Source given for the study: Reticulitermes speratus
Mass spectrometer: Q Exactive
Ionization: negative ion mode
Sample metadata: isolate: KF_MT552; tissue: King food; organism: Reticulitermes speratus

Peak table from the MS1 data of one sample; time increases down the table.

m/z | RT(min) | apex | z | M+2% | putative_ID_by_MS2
500.7855 | 5.83 | 2.0e5 | - | - |
529.8034 | 5.83 | 1.3e5 | - | - |
465.7872 | 5.83 | 9.6e4 | - | - |
512.7944 | 5.83 | 6.3e4 | - | - |
496.7908 | 5.83 | 5.9e4 | 1 | 109 |
509.7984 | 5.83 | 5.9e4 | - | - |
328.2132 | 5.95 | 1.6e5 | - | - |
265.1478 | 6.02 | 4.2e6 | 1 | 4 |
395.1062 | 6.02 | 9.0e4 | - | - |
333.1356 | 6.02 | 7.9e4 | - | - |
399.1278 | 6.02 | 7.3e4 | - | - |
470.1286 | 6.02 | 6.1e4 | - | - |
277.1447 | 6.22 | 6.3e4 | - | - |
297.1532 | 6.29 | 9.1e4 | 1 | - |
294.9470 | 6.51 | 6.8e4 | - | - |
660.7115 | 6.98 | 9.2e4 | - | - |
235.9257 | 7.30 | 7.6e6 | 1 | 2 |
352.8536 | 7.30 | 5.0e6 | 1 | 2 |
231.9312 | 7.30 | 4.9e6 | - | - |
511.7922 | 7.30 | 4.5e6 | 1 | - |
348.8592 | 7.30 | 4.2e6 | - | - |
469.7812 | 7.30 | 4.0e6 | - | - |
249.9779 | 7.30 | 3.9e6 | 1 | 1 |
656.7161 | 7.30 | 2.4e6 | - | - |
500.7850 | 7.30 | 2.3e6 | - | - |
529.8028 | 7.30 | 1.9e6 | - | - |
362.8757 | 7.30 | 1.2e6 | 1 | - |
507.7983 | 7.30 | 1.0e6 | - | - |
509.7977 | 7.30 | 9.2e5 | - | - |
390.8707 | 7.30 | 9.1e5 | - | - |
539.7876 | 7.30 | 8.6e5 | - | - |
441.7868 | 7.30 | 8.2e5 | - | - |
350.8579 | 7.30 | 7.4e5 | - | - |
465.7872 | 7.30 | 6.8e5 | - | - |
525.8086 | 7.30 | 5.7e5 | - | - |
221.9463 | 7.30 | 5.6e5 | - | - |
233.9303 | 7.30 | 5.4e5 | - | - |
366.9057 | 7.30 | 5.3e5 | - | - |
320.8643 | 7.30 | 5.0e5 | - | - |
232.9308 | 7.30 | 4.9e5 | - | - |
346.8645 | 7.30 | 4.7e5 | - | - |
496.7907 | 7.30 | 4.7e5 | - | - |
309.8565 | 7.30 | 4.6e5 | 1 | 40 |
498.7878 | 7.30 | 4.3e5 | - | - |
274.8589 | 7.30 | 2.7e5 | - | - |
247.9826 | 7.30 | 2.6e5 | - | - |
338.8745 | 7.30 | 2.5e5 | 1 | - |
229.9368 | 7.30 | 2.3e5 | - | - |
285.9087 | 7.30 | 1.8e5 | - | - |
306.8593 | 7.30 | 1.8e5 | - | - |
290.8539 | 7.30 | 1.5e5 | - | - |
505.8034 | 7.30 | 1.4e5 | - | - |
252.9163 | 7.30 | 1.3e5 | - | - |
479.8032 | 7.30 | 1.3e5 | - | - |
360.8814 | 7.30 | 1.2e5 | - | - |
388.8759 | 7.30 | 9.9e4 | - | - |
356.8311 | 7.30 | 9.6e4 | - | - |
334.8804 | 7.30 | 8.4e4 | - | - |
364.9104 | 7.30 | 7.2e4 | - | - |
355.8621 | 7.30 | 6.8e4 | - | - |
262.8585 | 7.30 | 6.8e4 | - | - |
361.8903 | 7.30 | 5.9e4 | - | - |
315.2543 | 7.64 | 2.1e5 | 1 | - |
309.1744 | 7.67 | 1.9e6 | 1 | - |
311.1690 | 7.95 | 4.6e5 | 1 | 5 |
256.9551 | 8.17 | 5.1e5 | - | - |
304.9149 | 8.44 | 1.1e5 | - | - |
353.2008 | 8.47 | 9.0e5 | 1 | 3 |
295.2280 | 8.47 | 1.5e5 | 1 | - |
250.1448 | 8.74 | 1.1e5 | 1 | - |
295.2280 | 8.74 | 7.4e4 | - | - |
619.2902 | 8.81 | 1.9e5 | - | - | LPI 20:4, C29H49O12P [M-H]-
500.7858 | 8.88 | 6.1e5 | - | - |
511.7929 | 8.88 | 6.0e5 | 1 | - |
469.7818 | 8.88 | 4.7e5 | - | - |
539.7877 | 8.88 | 2.6e5 | - | - |
365.8843 | 8.88 | 2.5e5 | - | - |
660.7110 | 8.88 | 2.3e5 | - | - |
502.7808 | 8.88 | 2.3e5 | - | - |
529.8040 | 8.88 | 2.1e5 | - | - |
507.7982 | 8.88 | 1.5e5 | - | - |
498.7869 | 8.88 | 1.2e5 | - | - |
275.9062 | 8.88 | 1.1e5 | - | - |
509.7982 | 8.88 | 8.8e4 | - | - |
397.2269 | 8.92 | 3.7e5 | 1 | - |
595.2904 | 8.92 | 6.2e4 | - | - |
441.2534 | 9.16 | 1.5e5 | 1 | - |
421.2274 | 9.16 | 1.3e5 | - | - |
485.2799 | 9.33 | 7.9e4 | - | - |
417.2864 | 9.50 | 1.6e5 | 1 | - |
500.7854 | 9.50 | 8.3e4 | - | - |
619.2900 | 9.54 | 2.2e5 | 1 | - | LPI 20:4, C29H49O12P [M-H]-
516.2034 | 9.54 | 6.2e4 | 1 | - |
419.3021 | 9.58 | 1.0e6 | 1 | 4 |
297.2436 | 9.58 | 1.9e5 | - | - |
472.2137 | 9.58 | 1.4e5 | - | - |
443.2602 | 9.58 | 7.7e4 | - | - |
325.1845 | 9.95 | 6.2e5 | 1 | 5 |
293.1794 | 9.98 | 2.1e6 | 1 | 4 |
356.2447 | 10.05 | 1.5e5 | - | - |
